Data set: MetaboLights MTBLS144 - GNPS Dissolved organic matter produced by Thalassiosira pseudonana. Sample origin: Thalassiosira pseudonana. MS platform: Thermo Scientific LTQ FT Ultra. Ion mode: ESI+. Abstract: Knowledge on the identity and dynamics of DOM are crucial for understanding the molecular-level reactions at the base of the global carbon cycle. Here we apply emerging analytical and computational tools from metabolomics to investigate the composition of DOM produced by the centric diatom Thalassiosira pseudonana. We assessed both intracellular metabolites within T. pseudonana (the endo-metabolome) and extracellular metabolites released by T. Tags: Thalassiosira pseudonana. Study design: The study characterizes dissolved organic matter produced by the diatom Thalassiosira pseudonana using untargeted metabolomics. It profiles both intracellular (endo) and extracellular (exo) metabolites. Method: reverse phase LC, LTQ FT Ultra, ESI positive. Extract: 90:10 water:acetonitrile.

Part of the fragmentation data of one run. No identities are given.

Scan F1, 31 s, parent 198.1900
mz | norm. int. [%]
69.084 | 13.7
79.087 | 8.2
81.040 | 12.8
93.109 | 10.7
97.097 | 14.9
107.132 | 13.6
109.061 | 6.2
111.072 | 6.0
121.158 | 11.0
125.129 | 6.9
128.057 | 6.0
135.070 | 5.8
141.117 | 7.8
142.181 | 5.5
152.118 | 5.7
154.942 | 9.2
155.984 | 67.7
156.936 | 100.0

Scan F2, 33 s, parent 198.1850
mz | norm. int. [%]
93.099 | 5.8
95.026 | 8.5
97.024 | 23.5
107.103 | 13.6
111.045 | 8.4
114.027 | 5.3
128.103 | 4.1
137.140 | 4.9
138.142 | 5.4
139.094 | 6.1
142.130 | 7.2
154.140 | 6.5
155.035 | 12.1
155.982 | 61.6
156.954 | 100.0
157.994 | 5.4
161.076 | 7.0
163.090 | 4.1

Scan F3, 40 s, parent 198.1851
mz | norm. int. [%]
69.090 | 11.4
83.095 | 25.0
93.114 | 12.4
95.005 | 11.3
97.050 | 12.0
111.063 | 6.9
114.076 | 8.0
121.130 | 15.6
137.120 | 12.0
139.052 | 9.8
141.056 | 11.4
152.006 | 5.9
155.089 | 19.8
155.978 | 63.4
156.922 | 100.0
157.805 | 11.6
169.133 | 6.8
170.167 | 9.4

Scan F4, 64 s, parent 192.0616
mz | norm. int. [%]
136.072 | 2.2
145.009 | 21.4
149.942 | 100.0
150.927 | 47.9
151.995 | 4.2
154.964 | 3.4

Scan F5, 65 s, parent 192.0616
mz | norm. int. [%]
136.178 | 3.8
144.994 | 27.0
146.035 | 3.0
147.100 | 2.0
149.956 | 77.4
150.944 | 100.0
154.992 | 7.2
155.985 | 5.7

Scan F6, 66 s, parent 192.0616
mz | norm. int. [%]
136.079 | 3.1
144.993 | 24.1
149.950 | 47.8
150.968 | 100.0
154.943 | 11.2
155.902 | 7.5

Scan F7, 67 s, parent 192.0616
mz | norm. int. [%]
145.000 | 20.5
149.944 | 29.2
150.959 | 100.0
154.882 | 9.4
155.961 | 8.9

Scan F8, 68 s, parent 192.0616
mz | norm. int. [%]
136.011 | 3.6
144.990 | 26.4
149.999 | 22.6
150.976 | 100.0
154.973 | 11.1
155.942 | 9.2

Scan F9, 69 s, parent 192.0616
mz | norm. int. [%]
144.957 | 28.4
149.962 | 22.7
150.955 | 100.0
154.936 | 11.9
155.964 | 9.5

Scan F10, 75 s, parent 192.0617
mz | norm. int. [%]
145.023 | 3.5
149.916 | 39.8
150.940 | 100.0
151.975 | 3.6
154.934 | 10.4
156.070 | 3.4

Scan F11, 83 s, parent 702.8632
mz | norm. int. [%]
226.904 | 5.7
362.845 | 14.3
430.763 | 91.6
566.609 | 100.0
634.618 | 39.6

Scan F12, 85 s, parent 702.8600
mz | norm. int. [%]
226.944 | 6.0
362.696 | 13.8
430.739 | 85.0
498.653 | 23.0
566.611 | 100.0
634.503 | 40.4

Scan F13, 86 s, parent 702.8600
mz | norm. int. [%]
226.928 | 6.2
362.675 | 14.4
430.734 | 97.1
498.683 | 25.7
566.632 | 100.0
634.534 | 39.6

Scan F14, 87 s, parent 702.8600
mz | norm. int. [%]
226.934 | 5.7
362.784 | 14.6
430.815 | 96.0
498.726 | 24.6
566.659 | 100.0
634.549 | 42.5

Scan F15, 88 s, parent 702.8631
mz | norm. int. [%]
226.903 | 5.3
362.769 | 14.6
430.745 | 90.4
498.663 | 24.7
566.615 | 100.0
634.542 | 41.8

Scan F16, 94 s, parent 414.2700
mz | norm. int. [%]
171.052 | 11.5
188.997 | 15.3
301.074 | 100.0
302.220 | 18.5
303.154 | 2.1
355.798 | 5.0
367.909 | 3.0
368.774 | 9.7
372.743 | 3.3
373.730 | 15.3

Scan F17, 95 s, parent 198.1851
mz | norm. int. [%]
79.106 | 11.9
81.047 | 14.7
82.109 | 8.0
95.106 | 13.5
111.133 | 19.4
112.055 | 9.7
123.050 | 9.9
137.004 | 24.3
138.075 | 9.7
139.089 | 19.5
141.071 | 17.2
150.934 | 14.5
152.011 | 11.7
155.040 | 41.9
155.973 | 44.4
156.909 | 100.0
161.151 | 8.5
170.108 | 9.0

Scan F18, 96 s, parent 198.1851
mz | norm. int. [%]
79.104 | 9.4
81.042 | 18.9
86.090 | 11.5
93.073 | 11.6
95.083 | 21.1
97.122 | 50.5
107.041 | 32.0
114.105 | 10.3
121.021 | 21.0
125.066 | 9.3
139.057 | 15.1
141.081 | 24.3
150.983 | 9.3
152.051 | 15.3
155.018 | 21.3
155.916 | 87.5
156.932 | 100.0
158.047 | 12.2

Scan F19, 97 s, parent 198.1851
mz | norm. int. [%]
79.109 | 10.9
93.095 | 16.1
97.084 | 32.1
100.103 | 15.8
107.056 | 19.2
111.064 | 11.2
114.085 | 9.1
120.859 | 8.7
128.156 | 14.7
135.090 | 11.0
137.140 | 8.5
138.164 | 10.4
141.049 | 12.3
151.843 | 9.0
155.011 | 18.7
155.931 | 66.2
156.869 | 100.0
157.828 | 10.1

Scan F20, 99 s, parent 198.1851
mz | norm. int. [%]
69.009 | 25.5
81.038 | 31.1
83.040 | 45.9
93.035 | 24.0
97.064 | 46.3
105.093 | 12.0
107.039 | 36.9
109.010 | 13.4
111.123 | 11.4
114.089 | 14.9
128.156 | 22.8
139.126 | 21.6
141.150 | 16.9
154.066 | 12.8
155.056 | 25.5
155.920 | 76.6
156.930 | 100.0
163.101 | 12.6

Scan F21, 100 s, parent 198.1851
mz | norm. int. [%]
69.082 | 16.5
79.056 | 12.6
81.040 | 27.0
93.067 | 22.9
97.030 | 37.9
107.079 | 36.0
108.998 | 11.3
111.134 | 23.0
121.144 | 28.1
125.046 | 12.0
128.139 | 13.9
139.132 | 19.1
141.142 | 38.0
152.150 | 16.3
154.988 | 38.1
155.983 | 75.8
156.948 | 100.0
158.128 | 17.0

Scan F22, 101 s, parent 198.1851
mz | norm. int. [%]
83.087 | 52.7
85.978 | 13.5
91.101 | 11.3
93.058 | 19.6
97.082 | 65.7
109.109 | 10.4
121.128 | 20.0
128.008 | 13.2
137.129 | 12.8
141.065 | 17.8
151.997 | 9.8
155.014 | 35.3
155.939 | 68.7
156.948 | 100.0
157.911 | 11.2
162.206 | 9.3
162.983 | 17.7
170.131 | 15.2

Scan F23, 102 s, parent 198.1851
mz | norm. int. [%]
72.003 | 10.2
83.119 | 33.2
95.097 | 26.6
97.065 | 48.5
114.054 | 12.8
125.141 | 9.2
128.147 | 15.2
137.125 | 9.3
139.026 | 10.1
141.018 | 17.9
151.177 | 10.3
152.046 | 9.3
154.123 | 10.2
155.039 | 22.3
155.965 | 66.9
156.900 | 100.0
163.032 | 17.4
168.956 | 8.3

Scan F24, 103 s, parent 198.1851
mz | norm. int. [%]
67.082 | 14.1
81.103 | 29.3
93.045 | 15.4
95.060 | 17.1
97.020 | 46.0
100.096 | 10.8
114.084 | 14.1
121.150 | 21.1
125.088 | 13.0
128.012 | 10.1
135.079 | 23.6
139.071 | 14.8
141.158 | 16.5
152.069 | 11.2
154.102 | 11.1
155.054 | 33.0
156.001 | 70.9
156.915 | 100.0

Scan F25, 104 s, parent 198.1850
mz | norm. int. [%]
83.083 | 43.4
84.057 | 8.3
93.097 | 15.7
95.087 | 14.6
107.074 | 24.1
111.050 | 17.4
114.152 | 18.8
128.054 | 12.1
135.068 | 10.3
137.144 | 11.4
138.051 | 8.3
141.072 | 12.8
151.148 | 7.2
152.096 | 20.8
155.114 | 26.6
156.027 | 67.7
157.006 | 100.0
161.057 | 8.9

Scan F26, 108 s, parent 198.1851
mz | norm. int. [%]
69.089 | 12.9
79.025 | 6.4
83.118 | 22.9
95.094 | 7.4
97.014 | 26.9
100.109 | 9.8
114.032 | 5.9
121.122 | 12.6
137.068 | 9.0
138.938 | 7.9
140.144 | 6.5
141.091 | 11.8
150.988 | 11.9
151.892 | 6.3
155.058 | 14.4
155.968 | 64.2
156.896 | 100.0
158.041 | 8.4

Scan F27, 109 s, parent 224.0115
mz | norm. int. [%]
148.955 | 5.2
177.108 | 6.5
178.034 | 13.4
178.969 | 2.2
179.869 | 2.0
181.906 | 26.7
182.929 | 100.0

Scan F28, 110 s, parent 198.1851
mz | norm. int. [%]
79.096 | 10.4
81.005 | 22.8
83.053 | 36.3
93.117 | 18.8
96.987 | 46.5
107.039 | 30.0
114.139 | 12.5
121.122 | 12.1
125.014 | 10.6
137.940 | 12.8
141.096 | 19.9
152.127 | 11.7
155.065 | 20.3
155.945 | 57.1
156.950 | 100.0
157.997 | 11.0
161.025 | 39.0
169.113 | 8.9

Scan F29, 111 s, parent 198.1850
mz | norm. int. [%]
69.015 | 26.1
81.077 | 37.0
83.039 | 61.8
93.081 | 25.0
97.042 | 54.2
107.091 | 30.9
110.097 | 14.1
111.000 | 29.4
114.050 | 16.5
121.074 | 28.9
128.075 | 17.0
137.126 | 20.6
151.986 | 15.4
155.060 | 24.8
155.955 | 37.8
156.943 | 100.0
161.010 | 36.0
169.986 | 19.4

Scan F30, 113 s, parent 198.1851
mz | norm. int. [%]
69.083 | 23.0
81.042 | 37.3
83.075 | 67.6
93.100 | 40.2
96.129 | 13.2
97.091 | 74.5
111.140 | 24.0
121.050 | 41.4
123.154 | 13.8
128.036 | 27.4
138.977 | 21.7
141.054 | 28.5
151.183 | 13.3
154.983 | 20.3
156.006 | 40.8
157.009 | 100.0
161.005 | 41.7
163.068 | 16.8

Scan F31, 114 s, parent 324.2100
mz | norm. int. [%]
212.067 | 11.9
268.079 | 100.0
269.140 | 18.9
283.727 | 2.1

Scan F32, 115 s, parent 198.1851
mz | norm. int. [%]
69.067 | 37.9
79.081 | 17.6
81.108 | 31.5
83.051 | 56.1
97.084 | 49.5
107.110 | 34.6
111.010 | 18.5
114.111 | 8.1
121.055 | 34.6
123.068 | 7.3
128.127 | 13.4
141.136 | 19.0
151.022 | 12.5
154.190 | 10.9
155.095 | 16.0
155.966 | 59.2
156.964 | 100.0
161.043 | 53.0

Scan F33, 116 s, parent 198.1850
mz | norm. int. [%]
71.060 | 8.6
81.097 | 36.6
83.061 | 36.4
95.095 | 19.0
97.115 | 50.0
100.113 | 11.2
107.005 | 30.6
109.144 | 13.8
111.107 | 17.1
114.067 | 24.2
124.067 | 10.1
137.145 | 14.0
139.140 | 11.5
141.064 | 17.6
155.060 | 23.5
155.942 | 45.6
156.947 | 100.0
160.987 | 49.8

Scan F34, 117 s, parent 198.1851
mz | norm. int. [%]
69.059 | 24.0
81.063 | 40.1
83.092 | 40.8
95.113 | 24.3
97.112 | 58.7
107.068 | 44.4
110.053 | 15.2
111.066 | 24.3
114.126 | 19.2
128.170 | 15.2
135.100 | 11.0
136.112 | 9.7
137.063 | 10.5
141.029 | 18.8
155.100 | 36.8
156.002 | 57.7
156.960 | 100.0
161.003 | 50.3

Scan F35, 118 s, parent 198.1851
mz | norm. int. [%]
79.090 | 12.3
80.936 | 22.7
93.050 | 31.7
97.073 | 32.5
100.126 | 8.8
114.010 | 16.4
123.057 | 6.2
128.059 | 11.2
137.023 | 7.9
138.056 | 7.9
139.059 | 6.9
141.056 | 29.7
155.100 | 22.3
155.985 | 44.6
156.939 | 100.0
161.070 | 22.4
163.003 | 13.2
169.081 | 6.6

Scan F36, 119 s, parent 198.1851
mz | norm. int. [%]
81.053 | 34.9
83.063 | 41.4
93.114 | 28.4
94.995 | 16.5
97.102 | 42.2
100.064 | 9.9
107.047 | 15.5
111.013 | 25.6
113.929 | 19.3
121.114 | 29.2
123.125 | 10.7
128.108 | 10.8
141.015 | 12.9
142.106 | 9.4
155.106 | 18.7
155.917 | 42.6
156.902 | 100.0
161.090 | 24.1

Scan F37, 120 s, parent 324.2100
mz | norm. int. [%]
211.995 | 10.8
268.126 | 100.0
269.087 | 16.3

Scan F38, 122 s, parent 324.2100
mz | norm. int. [%]
212.017 | 10.2
268.063 | 100.0
269.046 | 17.9

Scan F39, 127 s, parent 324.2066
mz | norm. int. [%]
212.006 | 11.2
268.065 | 100.0
269.129 | 15.8

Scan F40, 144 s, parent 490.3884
mz | norm. int. [%]
248.896 | 31.1
267.007 | 100.0
279.022 | 7.8
375.058 | 9.8
377.115 | 11.3
378.830 | 70.8
391.001 | 48.1
391.926 | 18.9
392.665 | 19.1
403.738 | 19.8
442.903 | 11.5
443.940 | 9.3
445.057 | 23.2
449.123 | 9.1
449.736 | 79.9
453.129 | 12.8
453.657 | 17.9
454.859 | 11.8

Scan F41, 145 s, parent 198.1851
mz | norm. int. [%]
79.110 | 16.6
81.083 | 22.7
93.000 | 25.9
94.997 | 30.8
97.053 | 38.3
111.088 | 21.4
114.142 | 12.6
125.150 | 16.9
139.113 | 13.4
141.121 | 12.6
142.122 | 12.0
151.187 | 15.1
151.966 | 14.4
155.115 | 28.2
155.976 | 57.3
156.933 | 100.0
161.131 | 42.0
163.146 | 11.0

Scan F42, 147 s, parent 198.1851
mz | norm. int. [%]
93.090 | 23.6
97.063 | 48.3
100.062 | 18.4
107.118 | 24.4
111.119 | 15.2
114.151 | 19.9
121.072 | 30.9
138.166 | 13.4
139.105 | 17.1
141.091 | 24.5
151.062 | 13.4
155.062 | 27.9
155.944 | 61.0
156.990 | 100.0
160.988 | 55.7
163.014 | 10.6
168.050 | 9.5
169.912 | 11.2

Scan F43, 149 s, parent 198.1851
mz | norm. int. [%]
69.092 | 18.8
81.061 | 16.1
93.112 | 22.3
107.104 | 32.2
111.056 | 6.1
121.075 | 23.0
123.146 | 4.7
128.078 | 8.2
138.151 | 12.5
139.067 | 9.0
141.035 | 22.0
151.186 | 5.4
152.118 | 5.8
153.185 | 6.0
155.148 | 21.0
155.970 | 71.8
157.055 | 100.0
161.024 | 43.7

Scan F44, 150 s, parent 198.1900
mz | norm. int. [%]
79.100 | 15.9
83.028 | 53.5
93.083 | 21.5
97.074 | 36.5
114.140 | 18.0
121.049 | 36.7
125.105 | 16.0
128.154 | 18.1
137.077 | 17.0
138.181 | 17.9
139.115 | 14.2
141.104 | 31.7
142.112 | 13.8
155.028 | 27.2
156.016 | 79.0
157.027 | 100.0
158.012 | 14.7
161.070 | 37.6

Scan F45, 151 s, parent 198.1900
mz | norm. int. [%]
81.043 | 18.3
83.067 | 28.6
97.032 | 51.0
99.961 | 23.6
107.113 | 28.3
111.042 | 11.5
114.076 | 23.7
121.024 | 24.5
137.120 | 9.7
138.099 | 10.1
141.052 | 16.3
151.042 | 15.0
152.114 | 10.1
154.945 | 10.4
156.039 | 71.8
156.917 | 100.0
161.044 | 24.2
162.087 | 9.6

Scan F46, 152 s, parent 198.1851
mz | norm. int. [%]
79.091 | 10.7
83.100 | 51.8
86.014 | 10.6
93.049 | 22.1
97.049 | 41.2
100.127 | 10.1
107.118 | 23.8
109.101 | 16.6
111.141 | 21.8
128.145 | 11.1
137.142 | 17.0
139.065 | 14.8
141.148 | 18.2
151.169 | 10.1
152.165 | 16.1
156.035 | 63.1
157.138 | 100.0
161.048 | 37.3

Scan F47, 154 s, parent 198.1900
mz | norm. int. [%]
81.048 | 11.6
83.106 | 29.8
86.109 | 9.5
95.098 | 10.2
97.118 | 26.8
100.023 | 10.0
107.106 | 20.8
117.900 | 8.8
121.140 | 12.5
128.138 | 10.7
139.072 | 6.6
141.179 | 16.5
141.955 | 10.5
155.079 | 23.4
156.064 | 57.2
156.998 | 100.0
161.091 | 20.5
163.030 | 10.7

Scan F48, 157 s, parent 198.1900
mz | norm. int. [%]
83.075 | 35.8
93.028 | 19.1
97.051 | 39.7
114.068 | 17.3
121.117 | 24.1
123.925 | 8.5
124.970 | 7.6
128.141 | 17.7
135.126 | 7.8
137.060 | 10.1
138.033 | 10.8
140.045 | 8.9
141.057 | 20.4
154.994 | 18.6
155.982 | 72.2
156.896 | 100.0
161.027 | 33.1
163.168 | 9.5

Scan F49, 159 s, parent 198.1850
mz | norm. int. [%]
83.061 | 41.0
86.114 | 11.0
93.076 | 10.9
95.047 | 20.5
97.049 | 36.7
100.114 | 12.1
107.144 | 20.4
114.105 | 10.1
121.146 | 24.7
135.157 | 12.3
138.168 | 18.1
139.111 | 7.9
141.156 | 10.5
153.891 | 12.8
154.999 | 13.4
155.975 | 83.7
156.976 | 100.0
160.918 | 22.5

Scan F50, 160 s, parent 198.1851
mz | norm. int. [%]
93.118 | 29.3
95.087 | 26.5
111.113 | 9.3
114.134 | 14.9
118.053 | 9.0
121.061 | 20.7
125.159 | 20.2
134.915 | 6.0
138.079 | 7.7
139.097 | 8.6
151.007 | 10.2
152.077 | 11.4
155.000 | 24.9
155.996 | 75.1
156.930 | 100.0
161.019 | 24.8
163.012 | 12.4
170.079 | 13.0

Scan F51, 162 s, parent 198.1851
mz | norm. int. [%]
69.087 | 15.6
72.103 | 9.4
83.064 | 34.1
93.042 | 15.1
97.071 | 42.4
111.077 | 10.6
114.107 | 11.3
120.989 | 18.9
128.023 | 11.5
135.161 | 14.7
138.111 | 14.4
141.108 | 19.3
151.046 | 9.9
155.045 | 11.8
155.963 | 81.8
156.858 | 100.0
158.123 | 11.7
160.998 | 26.4

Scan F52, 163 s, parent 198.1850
mz | norm. int. [%]
81.114 | 12.7
93.059 | 17.4
97.019 | 38.5
100.104 | 11.8
107.128 | 16.4
113.983 | 10.6
121.017 | 15.1
125.119 | 9.7
138.994 | 8.3
141.155 | 12.4
142.024 | 13.5
152.062 | 11.7
155.056 | 20.1
156.007 | 100.0
156.981 | 99.6
160.920 | 16.1
163.129 | 8.7
166.198 | 8.8

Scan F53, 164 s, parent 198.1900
mz | norm. int. [%]
83.099 | 41.7
97.117 | 26.7
107.147 | 22.8
110.959 | 13.2
114.130 | 7.1
121.027 | 20.0
125.155 | 8.5
137.121 | 8.4
138.010 | 13.6
139.130 | 6.5
141.063 | 19.7
142.077 | 8.9
151.070 | 9.1
152.049 | 6.5
155.143 | 15.3
155.990 | 70.8
156.950 | 100.0
160.941 | 19.7

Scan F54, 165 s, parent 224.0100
mz | norm. int. [%]
149.045 | 5.8
177.911 | 20.1
178.966 | 2.1
180.878 | 2.9
181.954 | 20.1
182.923 | 100.0
183.851 | 4.7
195.157 | 2.0

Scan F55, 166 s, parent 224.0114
mz | norm. int. [%]
109.118 | 2.7
139.149 | 2.0
149.041 | 4.9
153.028 | 2.6
177.102 | 4.4
177.945 | 19.4
179.141 | 2.5
181.899 | 25.2
182.929 | 100.0
184.022 | 5.2
194.986 | 2.5
200.920 | 2.6

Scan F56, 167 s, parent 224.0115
mz | norm. int. [%]
149.091 | 6.4
164.928 | 4.4
166.108 | 2.3
177.148 | 5.8
178.022 | 17.8
179.997 | 7.4
181.198 | 3.2
181.876 | 14.3
182.883 | 100.0
183.934 | 3.8
194.966 | 6.2
200.920 | 2.2

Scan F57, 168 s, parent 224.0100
mz | norm. int. [%]
149.059 | 6.2
177.069 | 8.5
177.909 | 22.3
181.830 | 11.9
182.828 | 100.0
195.038 | 4.2
200.790 | 2.7

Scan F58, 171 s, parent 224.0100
mz | norm. int. [%]
147.109 | 2.1
149.048 | 13.1
177.148 | 6.0
177.885 | 21.6
181.985 | 21.8
182.865 | 100.0
187.163 | 2.4

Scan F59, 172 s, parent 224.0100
mz | norm. int. [%]
149.025 | 12.8
164.888 | 2.4
167.038 | 2.4
177.046 | 3.7
177.943 | 14.6
181.049 | 3.9
181.895 | 13.2
182.917 | 100.0
183.909 | 4.3
191.875 | 2.2
195.083 | 3.1

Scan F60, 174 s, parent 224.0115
mz | norm. int. [%]
125.955 | 2.0
145.184 | 3.3
148.980 | 11.8
163.044 | 2.8
177.038 | 3.7
177.950 | 13.1
178.988 | 2.5
180.227 | 3.5
181.048 | 3.4
182.004 | 14.1
182.881 | 100.0
183.893 | 7.4
193.212 | 5.2
194.972 | 4.4
196.008 | 3.2
